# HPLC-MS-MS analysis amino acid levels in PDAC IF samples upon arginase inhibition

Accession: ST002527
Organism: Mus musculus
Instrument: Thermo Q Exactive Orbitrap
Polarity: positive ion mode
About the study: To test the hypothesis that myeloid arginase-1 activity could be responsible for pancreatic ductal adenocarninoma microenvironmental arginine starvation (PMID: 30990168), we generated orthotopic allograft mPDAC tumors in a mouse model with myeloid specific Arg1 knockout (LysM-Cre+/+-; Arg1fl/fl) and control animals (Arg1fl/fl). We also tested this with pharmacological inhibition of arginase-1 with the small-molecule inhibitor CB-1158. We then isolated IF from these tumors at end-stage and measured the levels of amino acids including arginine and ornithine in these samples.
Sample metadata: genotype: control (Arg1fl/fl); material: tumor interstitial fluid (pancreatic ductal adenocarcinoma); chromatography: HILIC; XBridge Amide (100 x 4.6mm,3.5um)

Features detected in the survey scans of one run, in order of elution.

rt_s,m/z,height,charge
522,449.1259,1.1e5,-
522,127.0803,9.0e4,-
522,64.7772,6.6e4,-
524,64.5264,7.5e5,-
524,173.0919,2.5e5,-
524,125.0709,1.9e5,-
524,71.0722,1.8e5,-
524,190.1434,1.7e5,-
524,191.1024,1.6e5,-
524,348.0890,1.4e5,-
524,317.1574,1.4e5,-
524,465.0995,1.4e5,-
524,333.0596,1.4e5,-
524,158.1175,1.2e5,-
524,194.0485,7.6e4,-
525,148.0387,3.9e5,-
525,84.0636,2.7e5,-
525,284.1059,2.3e5,-
525,147.9981,1.8e5,-
525,148.0485,1.8e5,-
525,256.1841,1.1e5,-
525,160.0971,1.0e5,-
525,419.3146,9.9e4,-
525,102.0912,8.5e4,-
527,153.0707,7.8e5,-
527,258.0874,6.1e5,-
527,146.0924,5.5e5,-
527,258.1361,5.1e5,-
527,131.0339,3.8e5,-
527,89.0547,2.2e5,-
527,427.1443,1.8e5,-
527,227.0333,1.6e5,-
527,403.1943,1.4e5,-
527,164.1279,1.3e5,-
527,151.0958,1.0e5,-
527,60.0802,8.9e4,-
527,127.0865,8.5e4,-
527,110.0600,8.1e4,-
527,346.3308,8.0e4,-
527,85.0281,7.2e4,-
527,470.2255,7.0e4,-
528,375.1628,5.4e5,-
528,198.1234,4.6e5,-
528,258.2512,2.8e5,-
528,189.1231,2.8e5,-
528,362.0828,2.7e5,-
528,258.1440,1.9e5,-
528,219.0973,1.9e5,-
528,192.0241,1.7e5,-
528,195.1224,1.1e5,-
530,204.1228,7.6e5,-
530,336.0868,5.8e5,-
530,176.1279,3.5e5,-
530,261.1444,3.4e5,-
530,495.1465,2.9e5,-
530,357.2122,2.8e5,-
530,192.1591,2.2e5,-
530,148.0405,2.0e5,-
530,224.1251,1.3e5,-
530,246.2064,1.2e5,-
530,486.2194,1.2e5,-
531,473.1646,6.8e5,1
531,126.0217,4.2e5,-
531,128.0705,3.9e5,-
531,117.0656,3.5e5,-
531,147.0557,2.9e5,-
531,207.0138,2.8e5,-
531,369.2120,1.6e5,-
531,147.0971,1.5e5,-
531,69.0335,7.0e4,-
533,205.1293,5.7e5,-
533,131.0470,3.0e5,-
533,191.0400,1.9e5,-
533,193.9823,1.4e5,-
533,80.0494,1.2e5,-
533,228.1954,1.1e5,-
533,138.0518,7.6e4,-
533,109.0759,5.7e4,-
534,88.0392,5.7e5,-
534,222.1442,5.6e5,-
534,144.0656,4.8e5,-
534,293.1450,3.1e5,-
534,213.1230,3.1e5,-
534,190.1181,2.0e5,-
534,195.0026,2.0e5,-
534,469.0734,1.9e5,-
534,151.1335,1.8e5,-
534,74.0236,1.7e5,-
534,157.0604,1.4e5,-
534,276.0002,1.3e5,-
534,385.1277,1.1e5,-
534,151.1641,1.0e5,-
534,205.0968,9.5e4,-
534,371.1117,9.0e4,-
534,117.1020,7.0e4,-
534,82.0480,6.5e4,-
534,226.0493,4.6e4,-
536,116.0341,3.4e5,-
536,453.1003,2.5e5,-
536,60.0808,1.4e5,-
